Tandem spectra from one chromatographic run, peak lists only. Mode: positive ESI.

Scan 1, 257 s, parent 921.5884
337.250 -- 179
338.254 -- 60
353.244 -- 43
370.273 -- 47
388.279 -- 72
406.294 -- 229
462.265 -- 999
463.268 -- 296
464.269 -- 91
480.276 -- 360
481.280 -- 90
498.287 -- 168
499.290 -- 56
516.299 -- 58

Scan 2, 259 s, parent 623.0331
184.074 -- 186
331.953 -- 95
351.961 -- 100
393.970 -- 191
413.977 -- 151
415.971 -- 145
455.988 -- 166
475.996 -- 270
477.990 -- 355
478.980 -- 60
540.005 -- 999
541.012 -- 101
558.016 -- 314
623.031 -- 989

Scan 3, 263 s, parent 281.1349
95.088 -- 97
105.075 -- 131
121.103 -- 69
143.094 -- 71
144.099 -- 92
149.024 -- 999
150.030 -- 181
157.102 -- 76
184.077 -- 98
189.164 -- 366
201.163 -- 128
220.184 -- 76
242.001 -- 87
281.134 -- 116

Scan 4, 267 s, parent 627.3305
104.110 -- 110
126.024 -- 131
184.075 -- 601
208.066 -- 107
227.142 -- 165
295.209 -- 174
319.241 -- 334
337.251 -- 999
338.254 -- 196
462.267 -- 634
463.266 -- 171
466.292 -- 275
591.309 -- 252
592.314 -- 108

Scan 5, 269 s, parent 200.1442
143.077 -- 105
144.084 -- 33
157.089 -- 104
158.060 -- 30
158.092 -- 62
167.074 -- 31
170.056 -- 60
170.097 -- 759
171.061 -- 27
171.102 -- 482
172.108 -- 53
175.065 -- 108
184.102 -- 25
200.144 -- 999

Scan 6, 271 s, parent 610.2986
104.108 -- 116
148.005 -- 247
148.072 -- 59
184.031 -- 66
184.075 -- 999
185.077 -- 73
337.250 -- 72
391.235 -- 57
395.257 -- 201
396.261 -- 60
467.271 -- 98
484.253 -- 141
485.290 -- 233
502.265 -- 179

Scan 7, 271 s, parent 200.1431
119.076 -- 19
129.075 -- 20
134.071 -- 18
143.072 -- 75
157.092 -- 59
158.063 -- 52
158.099 -- 26
170.099 -- 734
171.105 -- 514
172.081 -- 28
172.107 -- 40
175.066 -- 54
185.117 -- 19
200.144 -- 999

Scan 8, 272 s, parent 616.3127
126.024 -- 164
159.119 -- 105
184.074 -- 999
199.147 -- 89
208.064 -- 178
209.136 -- 224
211.146 -- 84
227.145 -- 288
227.178 -- 165
319.238 -- 185
337.250 -- 488
338.251 -- 93
462.269 -- 792
463.260 -- 344

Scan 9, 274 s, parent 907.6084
319.240 -- 45
337.252 -- 223
338.256 -- 62
354.278 -- 999
355.281 -- 255
372.288 -- 666
373.291 -- 175
390.298 -- 200
391.302 -- 50
408.309 -- 399
409.311 -- 99
464.281 -- 464
465.285 -- 126
482.292 -- 64

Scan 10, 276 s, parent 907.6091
319.240 -- 46
337.252 -- 256
338.254 -- 62
354.277 -- 999
355.280 -- 287
372.289 -- 704
373.293 -- 167
390.299 -- 198
408.309 -- 310
409.313 -- 79
464.282 -- 511
465.287 -- 151
466.288 -- 48
482.292 -- 56

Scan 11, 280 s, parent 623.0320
289.941 -- 83
331.954 -- 105
351.960 -- 84
393.971 -- 217
413.976 -- 133
415.972 -- 156
455.986 -- 178
457.983 -- 55
475.992 -- 200
477.991 -- 351
540.007 -- 999
541.009 -- 123
558.016 -- 315
623.033 -- 915

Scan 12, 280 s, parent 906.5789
337.253 -- 26
339.268 -- 50
354.276 -- 76
355.281 -- 29
372.287 -- 55
408.307 -- 39
464.282 -- 999
465.286 -- 291
466.286 -- 71
467.284 -- 23
482.290 -- 156
483.297 -- 39
500.303 -- 112
501.297 -- 34

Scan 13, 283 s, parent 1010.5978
462.270 -- 75
464.283 -- 999
465.284 -- 252
466.284 -- 93
480.283 -- 70
482.293 -- 485
483.296 -- 134
500.302 -- 769
501.309 -- 231
512.335 -- 88
522.285 -- 743
523.289 -- 178
999.606 -- 116
1000.616 -- 82

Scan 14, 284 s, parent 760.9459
184.073 -- 250
339.266 -- 79
397.272 -- 100
464.281 -- 999
465.286 -- 326
466.279 -- 99
482.290 -- 223
486.263 -- 70
500.301 -- 123
504.274 -- 280
505.271 -- 73
522.286 -- 938
523.289 -- 285
524.287 -- 94

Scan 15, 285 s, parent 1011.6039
462.264 -- 166
464.281 -- 999
465.287 -- 217
480.276 -- 168
482.293 -- 488
483.288 -- 136
498.287 -- 122
500.301 -- 739
501.309 -- 203
502.303 -- 92
512.334 -- 98
522.286 -- 848
523.290 -- 232
999.612 -- 115

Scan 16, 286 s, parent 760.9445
184.075 -- 382
339.271 -- 65
397.271 -- 107
464.281 -- 999
465.284 -- 264
466.285 -- 73
482.286 -- 136
486.259 -- 88
500.308 -- 127
504.273 -- 232
505.281 -- 70
522.286 -- 639
523.291 -- 239
524.295 -- 54

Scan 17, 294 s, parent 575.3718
126.026 -- 128
145.104 -- 113
148.002 -- 134
184.075 -- 734
213.162 -- 128
227.180 -- 102
253.195 -- 128
379.295 -- 270
380.304 -- 101
396.218 -- 85
504.311 -- 999
505.310 -- 367
522.291 -- 82
522.326 -- 102

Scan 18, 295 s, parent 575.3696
126.024 -- 120
145.100 -- 93
148.006 -- 103
184.075 -- 549
213.164 -- 120
241.195 -- 92
250.112 -- 98
253.198 -- 97
379.300 -- 223
504.313 -- 999
505.317 -- 309
506.314 -- 155
522.324 -- 138
524.274 -- 86

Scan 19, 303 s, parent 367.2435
104.112 -- 23
105.072 -- 22
119.089 -- 30
145.099 -- 24
147.119 -- 33
149.093 -- 35
149.137 -- 23
157.099 -- 25
184.075 -- 37
199.151 -- 34
209.115 -- 29
308.284 -- 48
365.228 -- 101
367.244 -- 999

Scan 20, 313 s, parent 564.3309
104.110 -- 254
125.003 -- 36
146.985 -- 18
184.074 -- 999
185.080 -- 58
187.150 -- 15
258.107 -- 25
379.283 -- 13
502.270 -- 13
503.273 -- 41
514.288 -- 24
532.305 -- 100
533.307 -- 32
562.349 -- 14

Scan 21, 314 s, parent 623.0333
184.075 -- 272
289.943 -- 79
331.952 -- 86
351.958 -- 95
393.969 -- 231
413.976 -- 149
415.972 -- 150
455.989 -- 239
476.001 -- 235
477.989 -- 357
540.006 -- 999
541.008 -- 105
558.020 -- 357
623.031 -- 922

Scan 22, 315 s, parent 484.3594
140.065 -- 107
157.105 -- 138
184.073 -- 568
187.146 -- 123
211.148 -- 120
225.159 -- 206
227.178 -- 132
251.171 -- 130
337.236 -- 144
367.299 -- 122
384.219 -- 109
413.302 -- 999
414.316 -- 256
431.310 -- 125

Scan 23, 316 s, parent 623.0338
184.075 -- 276
289.944 -- 85
331.947 -- 100
351.960 -- 109
393.971 -- 245
413.973 -- 133
415.969 -- 120
455.984 -- 160
475.996 -- 269
477.988 -- 341
540.007 -- 999
541.011 -- 131
558.019 -- 321
623.032 -- 875

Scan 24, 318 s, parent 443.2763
107.091 -- 68
111.077 -- 33
131.090 -- 38
133.094 -- 31
184.076 -- 348
185.074 -- 37
185.102 -- 31
213.166 -- 38
253.188 -- 31
409.255 -- 33
427.321 -- 39
441.188 -- 39
441.237 -- 39
443.275 -- 999

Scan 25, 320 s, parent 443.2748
143.089 -- 117
145.103 -- 132
155.088 -- 217
173.097 -- 167
183.110 -- 104
184.074 -- 384
197.135 -- 102
210.138 -- 134
211.144 -- 177
369.236 -- 379
381.281 -- 196
409.264 -- 112
427.284 -- 446
443.276 -- 999

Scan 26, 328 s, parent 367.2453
133.101 -- 139
147.078 -- 59
161.097 -- 95
173.134 -- 85
177.130 -- 129
184.074 -- 103
203.174 -- 62
257.150 -- 75
269.199 -- 71
307.221 -- 219
308.232 -- 73
310.273 -- 76
365.228 -- 453
367.244 -- 999

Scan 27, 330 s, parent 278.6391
104.111 -- 217
105.077 -- 103
125.003 -- 77
131.004 -- 91
149.019 -- 671
167.026 -- 134
184.073 -- 999
185.079 -- 108
190.966 -- 115
198.968 -- 107
216.978 -- 213
228.978 -- 209
240.098 -- 163
273.000 -- 82

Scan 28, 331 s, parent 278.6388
104.108 -- 189
125.000 -- 86
147.119 -- 137
149.024 -- 999
150.023 -- 203
161.137 -- 105
167.023 -- 148
184.038 -- 93
184.074 -- 995
216.981 -- 130
228.983 -- 160
240.107 -- 127
244.019 -- 87
255.002 -- 112

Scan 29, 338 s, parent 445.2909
137.047 -- 37
145.103 -- 8
184.076 -- 52
199.147 -- 7
229.153 -- 8
261.179 -- 7
369.258 -- 8
369.280 -- 9
371.286 -- 10
385.264 -- 6
429.237 -- 8
430.234 -- 7
443.276 -- 137
445.290 -- 999

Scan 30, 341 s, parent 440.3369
105.076 -- 155
133.103 -- 109
145.104 -- 165
147.119 -- 295
171.120 -- 113
184.077 -- 999
199.152 -- 238
213.161 -- 206
319.240 -- 143
337.246 -- 144
367.293 -- 339
368.311 -- 170
369.279 -- 679
385.270 -- 143

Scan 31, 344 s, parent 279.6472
104.109 -- 213
125.001 -- 166
131.006 -- 72
149.023 -- 203
167.024 -- 83
184.075 -- 999
190.962 -- 107
210.969 -- 84
216.980 -- 264
220.146 -- 82
228.980 -- 187
240.099 -- 140
246.989 -- 91
258.035 -- 67

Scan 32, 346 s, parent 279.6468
104.107 -- 354
112.995 -- 124
149.022 -- 767
150.034 -- 180
167.028 -- 193
184.074 -- 999
190.965 -- 119
198.970 -- 142
216.982 -- 278
220.150 -- 122
228.978 -- 368
240.100 -- 292
244.029 -- 172
246.991 -- 113

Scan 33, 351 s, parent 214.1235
143.075 -- 94
156.079 -- 56
157.090 -- 82
158.099 -- 144
167.077 -- 203
168.084 -- 67
180.081 -- 999
181.090 -- 699
182.093 -- 84
194.096 -- 91
195.102 -- 62
196.113 -- 422
197.113 -- 65
214.124 -- 475

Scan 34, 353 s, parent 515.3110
104.109 -- 265
146.983 -- 111
184.076 -- 19
240.100 -- 12
313.273 -- 139
314.270 -- 10
415.220 -- 19
459.246 -- 999
460.249 -- 79
478.263 -- 13
478.327 -- 36
479.334 -- 11
515.308 -- 13

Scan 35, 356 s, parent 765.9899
104.110 -- 314
184.074 -- 999
185.075 -- 119
306.276 -- 54
459.250 -- 279
460.252 -- 67
496.342 -- 346
518.321 -- 675
519.330 -- 207
520.327 -- 60
522.365 -- 69
544.333 -- 147
763.429 -- 53
764.466 -- 58

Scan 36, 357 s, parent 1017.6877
104.110 -- 114
184.074 -- 999
185.078 -- 69
459.246 -- 40
478.325 -- 26
496.338 -- 467
497.342 -- 128
498.348 -- 27
518.323 -- 86
519.323 -- 25
522.353 -- 302
523.354 -- 89
544.341 -- 32
1017.692 -- 56

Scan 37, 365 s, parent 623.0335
184.075 -- 999
185.078 -- 68
289.944 -- 52
331.951 -- 80
393.968 -- 148
413.975 -- 94
415.965 -- 66
455.988 -- 124
475.995 -- 150
477.988 -- 265
540.003 -- 589
541.015 -- 82
558.017 -- 178
623.033 -- 485

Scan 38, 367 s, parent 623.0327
184.075 -- 999
185.082 -- 93
331.950 -- 92
393.966 -- 174
413.978 -- 104
415.974 -- 98
455.987 -- 132
457.985 -- 77
476.002 -- 171
477.992 -- 383
540.006 -- 938
541.011 -- 100
558.013 -- 287
623.034 -- 907

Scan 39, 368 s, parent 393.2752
125.002 -- 53
184.074 -- 999
185.078 -- 38
186.079 -- 17
290.212 -- 476
291.215 -- 89
292.212 -- 14
308.221 -- 99
309.221 -- 19
346.234 -- 13
364.249 -- 60
365.256 -- 17
378.371 -- 39
391.224 -- 15

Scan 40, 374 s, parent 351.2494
95.091 -- 142
145.111 -- 75
179.075 -- 79
184.074 -- 484
185.132 -- 73
186.150 -- 79
189.127 -- 73
259.166 -- 238
264.242 -- 128
264.265 -- 240
290.183 -- 79
333.253 -- 79
349.233 -- 207
351.250 -- 999

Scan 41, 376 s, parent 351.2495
95.088 -- 56
98.951 -- 29
98.994 -- 31
117.073 -- 31
119.047 -- 31
125.002 -- 47
129.144 -- 33
184.075 -- 305
195.129 -- 33
264.270 -- 69
307.211 -- 37
331.232 -- 30
349.230 -- 140
351.249 -- 999

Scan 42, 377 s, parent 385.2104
124.999 -- 108
131.091 -- 84
133.106 -- 85
184.075 -- 999
209.109 -- 177
223.134 -- 152
225.170 -- 93
235.130 -- 197
241.124 -- 116
274.217 -- 245
303.189 -- 87
337.184 -- 91
349.239 -- 765
350.240 -- 105

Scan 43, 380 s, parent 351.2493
109.104 -- 58
124.998 -- 34
129.141 -- 38
133.102 -- 31
184.076 -- 284
191.111 -- 41
204.135 -- 41
264.265 -- 123
285.264 -- 42
296.282 -- 39
306.206 -- 31
319.217 -- 35
349.229 -- 95
351.248 -- 999

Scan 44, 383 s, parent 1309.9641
104.109 -- 59
184.074 -- 999
185.078 -- 54
506.357 -- 35
524.371 -- 965
525.372 -- 280
526.378 -- 50
546.352 -- 62
782.576 -- 41
783.578 -- 33
786.601 -- 801
787.603 -- 345
788.607 -- 105
1309.972 -- 507

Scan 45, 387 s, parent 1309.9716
104.109 -- 87
184.074 -- 999
185.078 -- 50
524.371 -- 801
525.371 -- 229
526.371 -- 45
546.350 -- 132
547.355 -- 44
782.574 -- 65
786.469 -- 59
786.599 -- 574
787.599 -- 259
788.610 -- 60
1309.967 -- 265

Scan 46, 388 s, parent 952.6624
104.110 -- 197
105.116 -- 25
146.980 -- 10
184.075 -- 83
185.077 -- 10
487.168 -- 17
487.278 -- 384
488.281 -- 89
489.287 -- 24
524.365 -- 10
544.332 -- 18
546.350 -- 999
547.355 -- 257
548.360 -- 52

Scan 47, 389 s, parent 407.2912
125.002 -- 51
184.074 -- 999
185.077 -- 47
186.078 -- 14
203.178 -- 16
262.218 -- 22
290.211 -- 494
291.213 -- 90
308.217 -- 64
309.218 -- 15
364.245 -- 53
365.257 -- 17
371.255 -- 16
371.293 -- 37

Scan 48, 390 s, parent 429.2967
104.104 -- 64
124.999 -- 77
145.113 -- 48
147.107 -- 54
175.113 -- 77
184.075 -- 999
199.151 -- 72
201.139 -- 48
213.171 -- 52
228.980 -- 52
255.210 -- 72
411.295 -- 48
411.329 -- 87
429.295 -- 753

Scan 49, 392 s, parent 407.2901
104.111 -- 12
125.002 -- 45
184.074 -- 999
185.076 -- 74
186.075 -- 12
262.224 -- 11
290.211 -- 421
291.217 -- 85
292.207 -- 16
308.221 -- 109
309.213 -- 12
337.244 -- 17
364.253 -- 62
365.253 -- 15

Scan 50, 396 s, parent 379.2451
97.104 -- 42
123.118 -- 38
149.016 -- 46
155.074 -- 36
177.122 -- 35
178.038 -- 36
184.073 -- 121
190.960 -- 36
213.133 -- 55
235.095 -- 35
289.215 -- 40
362.214 -- 36
377.221 -- 86
379.242 -- 999

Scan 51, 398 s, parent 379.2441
95.067 -- 50
97.111 -- 51
109.070 -- 58
129.048 -- 53
159.118 -- 69
171.117 -- 50
173.129 -- 58
184.074 -- 349
261.253 -- 55
279.163 -- 52
343.204 -- 72
345.209 -- 50
377.272 -- 159
379.244 -- 999

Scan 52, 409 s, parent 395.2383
124.996 -- 94
139.116 -- 112
145.101 -- 59
148.124 -- 55
184.039 -- 83
184.076 -- 524
192.131 -- 57
193.126 -- 160
225.110 -- 613
226.114 -- 67
264.269 -- 60
279.153 -- 286
331.219 -- 70
395.235 -- 999

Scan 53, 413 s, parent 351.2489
125.003 -- 110
134.097 -- 59
145.102 -- 81
184.071 -- 999
221.114 -- 86
240.096 -- 89
264.241 -- 93
264.271 -- 306
265.265 -- 141
296.289 -- 75
322.304 -- 84
332.212 -- 60
349.208 -- 83
351.253 -- 392

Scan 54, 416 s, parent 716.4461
125.003 -- 23
146.983 -- 40
184.074 -- 999
185.080 -- 62
227.125 -- 10
531.364 -- 20
533.380 -- 155
534.381 -- 49
535.390 -- 11
575.505 -- 20
657.374 -- 106
658.377 -- 45
659.383 -- 15
716.450 -- 51

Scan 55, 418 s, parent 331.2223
97.104 -- 49
109.100 -- 39
123.084 -- 66
129.078 -- 41
133.104 -- 41
144.085 -- 46
146.986 -- 39
149.017 -- 46
151.154 -- 45
189.163 -- 62
258.170 -- 47
283.211 -- 47
302.189 -- 49
331.221 -- 999

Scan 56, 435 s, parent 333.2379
95.052 -- 54
95.087 -- 63
133.065 -- 48
205.166 -- 47
304.189 -- 140
331.232 -- 67
333.235 -- 999

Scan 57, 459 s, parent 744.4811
146.980 -- 50
184.074 -- 999
185.081 -- 62
561.413 -- 227
562.408 -- 78
563.429 -- 94
564.432 -- 35
601.516 -- 46
602.521 -- 19
603.534 -- 118
604.540 -- 44
685.403 -- 132
686.415 -- 34
687.420 -- 68

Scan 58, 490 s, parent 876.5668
146.983 -- 671
184.073 -- 999
603.532 -- 193
625.517 -- 404
626.528 -- 164
657.507 -- 392
693.490 -- 160
749.503 -- 457
750.506 -- 221
808.512 -- 161
808.588 -- 790
809.589 -- 307
817.477 -- 328
876.555 -- 205

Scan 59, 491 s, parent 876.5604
146.983 -- 999
184.075 -- 849
603.531 -- 196
625.513 -- 260
626.520 -- 340
657.511 -- 505
658.507 -- 203
693.484 -- 202
749.508 -- 324
781.508 -- 253
808.580 -- 792
809.584 -- 395
817.457 -- 316
876.559 -- 474

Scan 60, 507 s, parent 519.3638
95.093 -- 38
104.110 -- 91
146.975 -- 70
184.043 -- 40
184.074 -- 214
192.079 -- 37
225.051 -- 59
225.110 -- 999
226.113 -- 141
401.270 -- 37
516.345 -- 41
517.380 -- 82
519.367 -- 170

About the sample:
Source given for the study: animalia
Instrument: maXis
Preparation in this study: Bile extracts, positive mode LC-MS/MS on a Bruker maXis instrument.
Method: positive mode LC-MS/MS, maXis
Material: bile
Dataset: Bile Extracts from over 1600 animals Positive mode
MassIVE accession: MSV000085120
